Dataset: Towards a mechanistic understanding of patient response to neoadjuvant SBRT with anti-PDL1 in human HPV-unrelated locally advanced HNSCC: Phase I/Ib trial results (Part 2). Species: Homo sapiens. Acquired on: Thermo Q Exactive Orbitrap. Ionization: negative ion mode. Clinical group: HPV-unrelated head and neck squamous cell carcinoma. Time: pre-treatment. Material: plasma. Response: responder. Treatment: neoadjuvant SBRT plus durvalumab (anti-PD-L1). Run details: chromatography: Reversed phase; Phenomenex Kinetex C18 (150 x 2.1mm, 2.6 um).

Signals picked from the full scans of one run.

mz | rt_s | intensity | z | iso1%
310.658 | 104 | 9.9e4 | - | -
100.932 | 104 | 9.4e4 | - | -
255.233 | 104 | 8.9e4 | - | -
232.059 | 104 | 8.6e4 | - | -
160.934 | 104 | 8.1e4 | - | -
114.018 | 104 | 7.7e4 | - | -
186.113 | 104 | 7.6e4 | - | -
130.065 | 104 | 7.4e4 | - | -
105.044 | 104 | 7.1e4 | - | -
100.039 | 104 | 6.7e4 | - | -
333.040 | 104 | 5.4e4 | - | -
196.024 | 104 | 3.8e4 | - | -
65.997 | 104 | 3.7e4 | - | -
164.045 | 104 | 3.6e4 | - | -
92.973 | 104 | 3.2e4 | - | -
127.039 | 104 | 3.0e4 | - | -
236.093 | 104 | 2.9e4 | - | -
119.024 | 104 | 2.8e4 | - | -
151.050 | 104 | 2.8e4 | - | -
110.023 | 104 | 2.7e4 | - | -
273.134 | 104 | 2.7e4 | - | -
135.055 | 104 | 2.7e4 | - | -
192.927 | 104 | 2.7e4 | - | -
94.028 | 104 | 2.6e4 | - | -
170.081 | 104 | 2.6e4 | - | -
217.107 | 104 | 2.6e4 | - | -
122.023 | 104 | 2.5e4 | - | -
127.075 | 104 | 2.4e4 | - | -
346.993 | 104 | 2.3e4 | - | -
207.926 | 104 | 2.3e4 | - | -
259.119 | 104 | 2.0e4 | - | -
112.014 | 104 | 1.9e4 | - | -
227.201 | 104 | 1.8e4 | - | -
201.077 | 104 | 1.7e4 | - | -
141.066 | 104 | 1.6e4 | - | -
275.150 | 104 | 1.5e4 | - | -
141.054 | 104 | 1.5e4 | - | -
96.044 | 104 | 1.4e4 | - | -
80.024 | 104 | 1.3e4 | - | -
225.059 | 104 | 1.7e5 | - | -
